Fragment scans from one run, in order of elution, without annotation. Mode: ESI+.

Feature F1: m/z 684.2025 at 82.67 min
major [over 15%]: 149.0443,221.0833,225.0420,239.0938,285.0086,299.0608,341.0164,355.0685,359.0273,552.6053
minor [up to 15%]: 132.1377,167.0547,296.3296,400.9830

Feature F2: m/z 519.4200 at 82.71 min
major [over 15%]: 459.3288,501.4731,502.4572
minor [up to 15%]: 197.2113,281.0748,327.2993,387.3085,434.2277,445.4020,457.3386,461.4458,483.4608,503.2469,510.8900

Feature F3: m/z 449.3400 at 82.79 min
major [over 15%]: 141.1248,142.1259,289.2642,290.1504,291.1844,308.2759,309.2480,389.3522,391.4249,431.4129,432.5017,433.1747
minor [up to 15%]: 375.3192,413.4861

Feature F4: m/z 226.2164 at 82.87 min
major [over 15%]: 100.1361,141.1341,150.1157,166.0807,167.1246,208.1776,209.1593
minor [up to 15%]: 168.1548,169.1427,180.2025,184.2136,185.0270

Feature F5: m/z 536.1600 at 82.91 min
major [over 15%]: 149.0445,281.0505,299.0611,359.0278,415.0355,476.8691
minor [up to 15%]: 167.0551,221.0837,223.0630,239.0941,341.0168,344.9755,417.8559,503.1061

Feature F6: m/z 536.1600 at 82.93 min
major [over 15%]: 281.0378,503.1898,519.1548

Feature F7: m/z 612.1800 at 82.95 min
major [over 15%]: 149.0444,221.0834,239.0942,285.0088,287.0060,299.0612,301.0578,355.0688,356.0692,357.0666
minor [up to 15%]: 223.0799,281.0500,402.9812,417.0339

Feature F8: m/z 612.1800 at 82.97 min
major [over 15%]: 355.0690,356.0505,357.0635
minor [up to 15%]: 221.0964,281.0151,283.0715,357.7070,373.1536,579.1932,594.5783,595.4365

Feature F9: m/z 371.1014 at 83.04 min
major [over 15%]: 285.0086,355.0687
minor [up to 15%]: 133.0855,240.0557,266.9977,299.0595,352.3920

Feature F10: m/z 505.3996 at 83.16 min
major [over 15%]: 283.1701,417.2495,447.3757,487.5526,488.5088,497.0167
minor [up to 15%]: 281.1124,282.1202,420.3939,428.4439,431.2156,445.3952,446.5260,461.5011

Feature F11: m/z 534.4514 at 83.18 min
major [over 15%]: 474.1346,475.7672,476.5040,516.5454,517.5194
minor [up to 15%]: 351.2283,385.3567,403.2890,448.8399,449.7970,474.8836,488.4486,492.4043,499.4761

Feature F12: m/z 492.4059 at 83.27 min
major [over 15%]: 404.4120,432.4027,434.2731,447.4108,474.4323,475.4325,484.1534
minor [up to 15%]: 325.2314,343.1392,403.0342,429.3790,433.4329,456.4692,464.5258

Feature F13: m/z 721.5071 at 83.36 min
major [over 15%]: 547.4235,595.5557,636.6445,647.3148,658.4812,661.4287,663.7028,702.9517,703.7643,704.7389,705.8810
minor [up to 15%]: 549.4820,685.5151,686.8550

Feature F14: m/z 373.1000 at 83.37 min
major [over 15%]: 285.0091,286.0077,287.0058,357.0662
minor [up to 15%]: 106.8933,111.0442,135.1155,167.0509,187.0966,268.9934,270.9762,283.0468,283.2611,301.0574

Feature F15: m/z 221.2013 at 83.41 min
major [over 15%]: 118.1096,161.1305,163.2017,165.1731,165.8780,177.1877,179.2292,193.2162
minor [up to 15%]: 122.9169,132.9116,147.1402,153.1862,178.1720,209.1121

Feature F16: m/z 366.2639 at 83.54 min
major [over 15%]: 239.2811,306.2518,308.3361,331.3009,348.2849,349.2813
minor [up to 15%]: 264.2432,277.1873,282.0974,304.2648,307.0882,309.2041,320.3978,324.2568

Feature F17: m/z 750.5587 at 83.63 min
major [over 15%]: 364.2837,387.0861,689.9808,690.7407,692.8868,732.6677,733.5895
minor [up to 15%]: 626.7095,631.4982,676.5134,691.6895,706.7866,731.7838,742.3679

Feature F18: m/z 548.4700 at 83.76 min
major [over 15%]: 106.8928,159.8229,250.9234,305.1362,306.1407,360.8413

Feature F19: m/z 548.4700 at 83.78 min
major [over 15%]: 475.5080,488.4846,513.5168,530.5963,531.5367
minor [up to 15%]: 431.5215,464.4061,471.4320,489.4408,490.5436,491.3846,503.5187,512.5865,540.0884

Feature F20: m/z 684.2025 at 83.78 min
major [over 15%]: 149.0444,221.0836,225.0421,239.0940,285.0087,299.0607,341.0165,355.0688,359.0273,552.6056
minor [up to 15%]: 132.1377,167.0550,281.0504,400.9842

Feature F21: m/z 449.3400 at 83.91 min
major [over 15%]: 99.1252,141.0827,142.0876,289.2611,290.1961,291.1759,308.2773,309.1607,389.3799,391.4685,431.4524,433.0888
minor [up to 15%]: 143.1639,405.3792

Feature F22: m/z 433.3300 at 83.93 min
major [over 15%]: 98.9840,208.9523,210.9494
minor [up to 15%]: 320.9183

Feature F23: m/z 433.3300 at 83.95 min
major [over 15%]: 127.1559,141.1063,275.1589,289.0699,320.9328,322.9195,415.3392,416.2822
minor [up to 15%]: 210.9871,293.1971,307.3267,319.0034,321.9973,345.0741

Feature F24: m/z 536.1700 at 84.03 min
major [over 15%]: 149.0444,281.0504,299.0610,359.0277,415.0355,476.8688
minor [up to 15%]: 167.0550,221.0836,223.0629,239.0941,341.0170,344.9752,417.8558,503.1055

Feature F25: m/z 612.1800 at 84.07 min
major [over 15%]: 221.0836,299.0609,355.0690,356.0695,357.0667
minor [up to 15%]: 149.0444,223.0797,239.0940,281.0509,285.0089,287.0056,301.0582,402.9813,417.0340

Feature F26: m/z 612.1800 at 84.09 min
major [over 15%]: 355.1054,356.1428,357.1403
minor [up to 15%]: 579.3177,594.6346,595.4118

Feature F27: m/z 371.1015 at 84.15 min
major [over 15%]: 285.0089,355.0688
minor [up to 15%]: 133.0857,240.0567,266.9983,299.0620,352.3931

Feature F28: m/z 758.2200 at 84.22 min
major [over 15%]: 149.0443,184.0726,221.0831,281.0504,299.0606,341.0165,355.0684,359.0272,415.0350,429.0871
minor [up to 15%]: 167.0549,225.0422,239.0939,503.1068

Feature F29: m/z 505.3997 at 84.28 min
major [over 15%]: 445.3258,447.4321,487.4855,488.5037,496.7994
minor [up to 15%]: 281.2033,283.0975,373.6926,417.1800,431.4653,446.4049,449.8642,469.4106,489.2675

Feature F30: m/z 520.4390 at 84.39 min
major [over 15%]: 502.3857,503.3389
minor [up to 15%]: 371.1693,446.9732,461.3778,462.3031,485.4237,504.2451

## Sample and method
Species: Homo sapiens
MS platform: LTQ Orbitrap Velos
Preparation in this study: MPLEx chloroform/methanol extraction of cells, lipid (organic) phase dried; LC-MS/MS lipidomics in positive mode on a C18 HSS T3 column, LTQ Orbitrap Velos.
Time: 0 h
Method: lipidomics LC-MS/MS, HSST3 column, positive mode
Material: primary lung fibroblasts
Treatment: icMERS-CoV infection
Project: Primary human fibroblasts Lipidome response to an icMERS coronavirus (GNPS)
